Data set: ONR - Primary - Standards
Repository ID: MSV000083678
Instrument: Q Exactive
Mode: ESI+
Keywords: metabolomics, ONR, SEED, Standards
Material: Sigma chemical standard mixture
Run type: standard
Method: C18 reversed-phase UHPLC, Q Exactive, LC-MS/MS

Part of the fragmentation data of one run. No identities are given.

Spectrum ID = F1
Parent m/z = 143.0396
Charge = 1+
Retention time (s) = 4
m/z	RelativeIntensity
78.9971	7.1
84.9598	48.5
97.0076	23.0
102.0129	6.6
102.9703	8.5
120.0236	100.0
END

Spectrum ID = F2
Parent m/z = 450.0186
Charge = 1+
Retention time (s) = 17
m/z	RelativeIntensity
107.0106	6.0
119.0103	39.6
120.9661	44.9
136.0619	33.1
158.0437	16.6
198.9766	21.2
200.9323	34.9
212.9331	4.1
214.0718	3.3
216.9876	17.9
234.9979	12.5
250.0922	3.5
266.9431	13.3
296.9531	12.9
314.9637	100.0
334.0319	18.2
450.0193	11.0
END

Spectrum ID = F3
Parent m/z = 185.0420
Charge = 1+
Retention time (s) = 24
m/z	RelativeIntensity
65.0307	2.6
72.9373	2.7
84.9597	44.8
102.9701	6.1
143.9969	5.7
148.0392	4.8
163.0183	6.5
163.1849	2.8
166.0495	28.4
167.0538	3.6
185.0422	100.0
END

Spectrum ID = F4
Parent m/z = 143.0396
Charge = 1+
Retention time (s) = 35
m/z	RelativeIntensity
78.9972	5.3
84.9598	36.9
97.0076	23.9
102.0130	7.5
102.9703	7.4
120.0236	100.0
END

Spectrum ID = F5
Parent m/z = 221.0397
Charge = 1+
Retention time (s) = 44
m/z	RelativeIntensity
62.9821	100.0
103.0131	23.0
104.9926	5.2
147.0029	35.4
161.0186	50.3
179.0296	6.0
221.0398	22.1
END

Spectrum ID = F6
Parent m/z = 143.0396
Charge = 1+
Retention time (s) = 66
m/z	RelativeIntensity
78.9972	5.0
84.9598	45.1
97.0076	26.0
102.0130	6.6
102.9702	8.1
120.0236	100.0
END

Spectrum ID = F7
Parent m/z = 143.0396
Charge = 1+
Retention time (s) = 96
m/z	RelativeIntensity
60.9869	3.0
78.9972	6.1
84.9598	46.8
97.0076	24.3
102.0129	7.4
102.9702	8.5
120.0236	100.0
END

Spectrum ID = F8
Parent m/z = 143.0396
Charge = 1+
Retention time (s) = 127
m/z	RelativeIntensity
78.9972	6.9
84.9598	32.5
97.0077	23.4
102.0129	7.4
102.9703	6.1
120.0237	100.0
END

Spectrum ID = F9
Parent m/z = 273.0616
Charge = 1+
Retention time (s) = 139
m/z	RelativeIntensity
54.0461	4.2
58.0657	9.8
136.1238	5.7
202.0606	13.4
232.9277	23.6
246.0512	29.9
250.9384	8.6
273.0614	100.0
END

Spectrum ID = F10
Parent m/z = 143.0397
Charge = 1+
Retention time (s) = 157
m/z	RelativeIntensity
60.9582	3.5
78.9972	6.9
79.0181	3.8
84.9598	23.4
97.0076	24.1
102.0131	7.8
102.9703	4.5
120.0237	100.0
END

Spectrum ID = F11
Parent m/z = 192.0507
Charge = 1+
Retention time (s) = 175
m/z	RelativeIntensity
150.0449	7.1
151.0242	24.8
151.0421	7.0
152.0241	3.1
167.0556	4.0
168.0556	19.6
169.0348	100.0
169.0522	24.6
170.0347	13.9
171.0310	9.5
END

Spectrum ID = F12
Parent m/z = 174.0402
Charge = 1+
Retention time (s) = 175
m/z	RelativeIntensity
53.9509	3.1
74.8796	4.3
122.0195	25.6
132.0809	7.8
139.8680	4.1
150.0147	31.9
150.9736	16.1
151.0242	21.7
151.9369	3.8
168.9848	45.7
169.0348	100.0
END

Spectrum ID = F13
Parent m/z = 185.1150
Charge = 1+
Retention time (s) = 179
m/z	RelativeIntensity
84.9599	100.0
102.9704	17.6
120.9659	3.9
120.9810	4.4
125.9870	4.7
143.9975	14.1
162.0080	11.1
185.1151	94.1
END

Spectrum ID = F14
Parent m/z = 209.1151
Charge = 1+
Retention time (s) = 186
m/z	RelativeIntensity
84.9599	100.0
85.9630	4.3
102.9702	18.3
114.9806	3.4
119.0845	3.2
125.9861	6.1
127.9813	3.2
143.9970	24.3
149.0598	6.4
174.9860	4.1
199.9024	3.4
209.1155	43.3
END

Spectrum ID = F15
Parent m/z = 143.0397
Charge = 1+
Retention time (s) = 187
m/z	RelativeIntensity
60.9582	6.5
60.9869	3.0
78.9973	7.2
79.0182	10.4
84.9599	18.0
88.0232	4.7
97.0077	27.0
102.0132	8.3
102.9705	3.4
120.0237	100.0
END

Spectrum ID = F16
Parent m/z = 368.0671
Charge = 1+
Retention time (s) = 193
m/z	RelativeIntensity
84.9599	52.5
258.0549	10.9
276.0654	14.8
299.0463	3.6
317.0550	23.0
327.0403	60.6
335.0667	17.4
345.0094	3.3
345.0512	100.0
346.0550	4.7
END

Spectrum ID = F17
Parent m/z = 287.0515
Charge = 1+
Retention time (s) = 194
m/z	RelativeIntensity
70.0905	10.2
175.0871	44.7
216.0779	74.9
240.9106	17.1
260.0672	49.1
267.7444	12.1
287.0510	100.0
END

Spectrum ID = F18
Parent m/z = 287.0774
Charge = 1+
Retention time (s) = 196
m/z	RelativeIntensity
97.1258	6.4
157.1867	6.8
216.0775	40.7
240.9101	27.7
260.0667	16.6
287.0776	100.0
END

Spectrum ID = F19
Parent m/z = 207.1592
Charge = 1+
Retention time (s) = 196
m/z	RelativeIntensity
84.9599	100.0
102.9704	14.7
120.9810	3.3
125.9864	14.0
143.9970	27.6
149.0604	3.7
END

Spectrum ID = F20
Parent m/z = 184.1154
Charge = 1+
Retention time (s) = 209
m/z	RelativeIntensity
60.9581	37.6
61.0109	20.3
75.0266	4.3
77.0057	19.4
79.0212	24.4
81.0701	27.0
84.9598	100.0
93.0368	30.2
95.0160	72.7
102.9704	22.2
119.9948	5.4
125.9858	6.7
143.9967	18.4
161.0988	46.5
162.0078	10.5
END

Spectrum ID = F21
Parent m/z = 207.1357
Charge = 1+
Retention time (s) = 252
m/z	RelativeIntensity
84.9598	100.0
102.9703	16.3
120.9810	3.3
125.9862	15.5
143.9968	30.2
207.1362	3.2
END

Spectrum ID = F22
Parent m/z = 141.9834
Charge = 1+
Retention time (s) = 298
m/z	RelativeIntensity
56.9652	7.1
58.9612	3.4
59.9308	12.6
60.0449	3.5
60.9582	20.3
70.0129	7.4
72.9373	8.7
74.0966	3.1
75.1001	6.5
78.9974	5.6
79.0181	47.8
88.0233	22.9
90.9478	6.5
97.0078	23.3
102.0130	7.8
113.9636	8.3
118.9676	62.0
120.0236	100.0
END

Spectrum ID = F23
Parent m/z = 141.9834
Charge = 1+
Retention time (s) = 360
m/z	RelativeIntensity
56.9652	12.8
58.9610	5.5
59.9308	10.0
60.9581	18.4
70.0129	20.2
72.9373	7.4
75.0999	6.8
79.0181	100.0
88.0232	48.5
97.0075	12.5
113.9637	6.6
118.9674	48.7
120.0236	35.3
END

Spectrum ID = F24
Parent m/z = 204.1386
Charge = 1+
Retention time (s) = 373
m/z	RelativeIntensity
72.9374	4.0
113.9637	100.0
131.9743	35.8
139.9820	6.7
154.9900	10.4
204.1382	51.7
END

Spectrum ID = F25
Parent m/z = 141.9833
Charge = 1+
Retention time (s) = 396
m/z	RelativeIntensity
56.9652	8.1
59.9307	3.0
60.9581	4.8
70.0128	20.6
79.0180	100.0
88.0232	49.1
118.9674	16.8
120.0239	3.5
END

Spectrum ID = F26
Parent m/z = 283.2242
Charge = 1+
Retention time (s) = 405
m/z	RelativeIntensity
50.0653	4.5
69.0701	5.2
93.9027	6.0
146.0857	5.6
226.0454	5.5
283.2242	100.0
END

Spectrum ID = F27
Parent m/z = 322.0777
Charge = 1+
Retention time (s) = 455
m/z	RelativeIntensity
79.9873	3.0
91.0577	3.4
104.8961	3.4
146.0706	3.6
176.9902	3.5
180.9601	3.1
281.0515	12.4
283.0296	13.3
299.0611	100.0
300.0609	12.8
END

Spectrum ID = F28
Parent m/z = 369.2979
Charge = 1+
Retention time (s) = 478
m/z	RelativeIntensity
53.0270	7.1
369.2974	100.0
END

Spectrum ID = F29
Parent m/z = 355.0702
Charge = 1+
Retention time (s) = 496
m/z	RelativeIntensity
61.0109	10.5
71.0859	7.3
73.0472	40.1
75.0263	10.2
77.0055	8.3
79.0212	20.5
91.0574	100.0
93.0367	21.3
95.0160	35.0
117.0730	18.2
131.0887	16.7
147.0833	3.4
268.9779	11.5
285.0095	62.0
286.0113	3.8
313.2918	7.7
331.3030	11.1
355.0703	44.2
END

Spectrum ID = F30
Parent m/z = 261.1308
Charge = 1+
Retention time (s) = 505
m/z	RelativeIntensity
52.9079	5.1
66.9183	5.3
73.0005	5.6
156.8004	5.9
199.1346	5.6
261.1308	100.0
END

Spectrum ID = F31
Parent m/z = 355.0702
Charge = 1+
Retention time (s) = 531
m/z	RelativeIntensity
61.0109	11.3
70.9556	4.6
71.0860	8.6
73.0470	42.7
75.0263	9.0
77.0057	6.6
79.0211	24.3
83.0860	4.4
87.9754	4.3
91.0574	100.0
93.0367	30.4
95.0160	47.4
113.9638	7.1
117.0728	21.7
131.0887	27.3
145.1053	5.2
147.0841	5.2
218.8681	8.3
285.0102	54.8
331.3036	10.1
355.0703	43.8
END

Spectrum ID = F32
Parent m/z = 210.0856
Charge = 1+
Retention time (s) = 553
m/z	RelativeIntensity
82.0261	3.3
88.9686	5.3
108.0421	6.4
117.0953	3.6
117.9597	30.2
119.9569	6.9
121.1048	3.6
125.0694	3.6
128.9508	100.0
135.9701	7.8
138.8965	3.4
143.9816	3.3
146.9612	54.2
150.0662	16.1
150.1024	3.2
151.0477	16.5
151.0861	3.9
152.0061	11.3
168.0768	22.2
END

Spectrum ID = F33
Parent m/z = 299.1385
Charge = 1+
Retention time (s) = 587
m/z	RelativeIntensity
159.8773	3.4
181.1961	3.2
196.1406	2.8
225.1003	3.3
271.1438	19.8
299.1384	100.0
END

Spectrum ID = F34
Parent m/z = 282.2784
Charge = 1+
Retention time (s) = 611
m/z	RelativeIntensity
95.0858	2.6
118.9324	3.3
164.1089	2.6
165.0382	2.5
241.0986	3.8
278.1401	2.5
282.2780	100.0
END

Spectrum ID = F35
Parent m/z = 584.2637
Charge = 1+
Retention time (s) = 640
m/z	RelativeIntensity
211.0870	4.3
227.1192	8.6
271.1441	3.7
282.2777	4.5
286.1312	30.4
297.1223	3.2
299.1386	100.0
300.1411	11.3
512.3729	3.1
END

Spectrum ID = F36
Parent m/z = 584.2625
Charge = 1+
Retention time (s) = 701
m/z	RelativeIntensity
227.1183	10.1
283.2817	3.1
286.1306	36.1
287.1353	3.8
297.1231	4.6
299.1387	100.0
300.1432	5.0
END
